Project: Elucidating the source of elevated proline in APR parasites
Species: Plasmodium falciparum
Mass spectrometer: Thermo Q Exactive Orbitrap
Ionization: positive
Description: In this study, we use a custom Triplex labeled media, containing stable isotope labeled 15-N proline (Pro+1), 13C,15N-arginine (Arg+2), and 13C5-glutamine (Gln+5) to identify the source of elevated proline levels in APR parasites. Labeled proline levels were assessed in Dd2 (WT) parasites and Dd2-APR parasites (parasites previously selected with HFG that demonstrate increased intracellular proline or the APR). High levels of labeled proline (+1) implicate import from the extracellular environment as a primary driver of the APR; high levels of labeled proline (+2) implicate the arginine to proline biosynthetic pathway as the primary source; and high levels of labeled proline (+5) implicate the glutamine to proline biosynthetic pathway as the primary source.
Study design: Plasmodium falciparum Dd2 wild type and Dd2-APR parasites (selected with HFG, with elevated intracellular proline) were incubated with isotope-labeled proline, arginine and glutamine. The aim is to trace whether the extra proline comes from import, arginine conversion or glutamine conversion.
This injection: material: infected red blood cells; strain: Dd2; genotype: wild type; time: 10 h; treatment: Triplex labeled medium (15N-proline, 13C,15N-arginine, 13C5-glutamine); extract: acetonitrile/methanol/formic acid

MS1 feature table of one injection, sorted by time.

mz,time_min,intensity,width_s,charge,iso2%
91.054,5.48,8.2e5,1,1,-
91.052,5.48,2.9e5,1,-,-
214.126,5.48,2.0e5,2,-,-
728.524,5.49,5.9e5,6,-,-
298.347,5.49,4.1e5,6,1,-
79.835,5.49,2.8e5,1,-,-
346.347,5.49,1.8e5,6,-,-
79.948,5.49,4.4e5,6,-,-
335.095,5.49,2.1e5,10,-,-
79.611,5.49,1.9e5,6,-,-
385.119,5.49,1.8e5,8,-,-
726.507,5.49,1.8e5,7,-,-
79.836,5.50,1.0e6,5,-,-
575.504,5.50,7.9e5,5,1,-
79.612,5.50,6.3e5,6,-,-
79.724,5.50,2.6e5,5,-,-
366.293,5.51,2.4e5,3,-,-
89.507,5.51,2.2e5,1,-,-
111.020,5.51,1.7e5,3,-,-
240.269,5.52,4.3e5,4,1,-
573.489,5.52,3.4e5,5,1,-
79.388,5.52,3.3e5,5,-,-
736.491,5.52,3.2e5,7,1,-
335.341,5.52,5.0e5,5,-,-
729.527,5.52,2.7e5,5,-,-
702.508,5.52,6.4e5,5,-,-
712.492,5.52,6.0e5,5,1,-
700.492,5.53,3.7e5,6,1,-
335.289,5.53,3.0e5,3,-,-
83.332,5.53,2.3e5,5,-,-
333.172,5.53,2.3e5,2,-,-
333.398,5.53,2.2e5,4,-,-
83.081,5.54,8.6e5,6,-,-
703.511,5.54,2.9e5,6,-,-
333.314,5.54,2.6e5,3,-,-
688.492,5.54,9.9e5,5,1,-
263.074,5.54,7.9e5,10,-,-
77.038,5.54,7.2e5,1,-,-
142.004,5.54,3.0e5,32,-,-
110.522,5.54,2.1e5,1,-,-
134.096,5.55,2.7e5,7,-,-
549.489,5.55,2.5e5,5,-,-
692.519,5.55,4.2e5,6,-,-
98.512,5.56,1.4e6,6,-,-
339.290,5.56,1.4e6,5,1,-
686.477,5.56,7.1e5,5,1,-
328.916,5.56,4.6e5,2,2,-
287.889,5.56,4.6e5,1,-,-
89.507,5.56,4.0e5,2,-,-
304.318,5.56,3.6e5,1,-,-
319.161,5.56,3.1e5,8,1,-
195.158,5.56,1.9e5,62,-,-
318.316,5.56,1.8e5,3,-,-
186.981,5.56,1.7e5,2,-,-
293.085,5.56,1.9e5,5,-,-
111.020,5.56,1.9e5,2,-,-
77.038,5.57,7.7e5,3,-,-
214.174,5.57,2.3e5,4,-,-
627.536,5.57,2.3e5,7,-,-
676.492,5.57,2.6e5,5,-,-
664.492,5.57,2.0e5,5,-,-
91.052,5.58,3.9e5,1,-,-
337.274,5.58,3.3e5,4,1,-
599.321,5.58,1.9e5,3,-,-
657.205,5.58,6.0e5,15,1,-
76.073,5.58,4.3e5,5,-,-
662.477,5.58,3.3e5,5,1,-
212.238,5.58,2.1e5,5,-,-
306.893,5.58,1.9e5,3,-,-
301.740,5.58,1.8e5,5,-,-
616.020,5.59,1.7e5,4,-,-
214.079,5.59,2.5e5,5,-,-
328.322,5.59,2.5e5,6,-,-
277.090,5.59,2.0e5,8,-,-
790.559,5.59,1.9e5,5,-,-
430.390,5.60,5.3e5,9,-,-
650.139,5.60,2.1e5,9,-,-
195.123,5.60,2.1e5,60,-,-
616.337,5.60,1.8e5,9,-,-
214.006,5.60,2.5e5,7,-,-
615.768,5.60,1.9e5,4,-,-
314.342,5.60,1.7e5,6,-,-
374.342,5.61,5.2e5,6,1,-
214.057,5.61,2.1e5,5,-,-
762.529,5.61,3.5e5,6,-,-
309.327,5.61,3.2e5,6,1,-
304.361,5.61,2.4e5,2,-,-
786.529,5.61,2.3e5,5,1,-
262.181,5.61,1.8e5,5,-,-
732.555,5.62,1.0e6,4,1,-
788.545,5.62,4.0e5,6,1,-
89.507,5.62,2.1e5,5,-,-
731.542,5.62,1.8e5,5,-,-
605.552,5.63,2.0e5,7,1,-
186.222,5.63,7.6e5,8,-,-
77.038,5.63,6.9e5,6,-,-
214.100,5.63,2.3e5,5,-,-
650.183,5.63,1.8e5,15,-,-
214.079,5.64,1.9e5,14,-,-
616.219,5.64,2.5e5,5,1,-
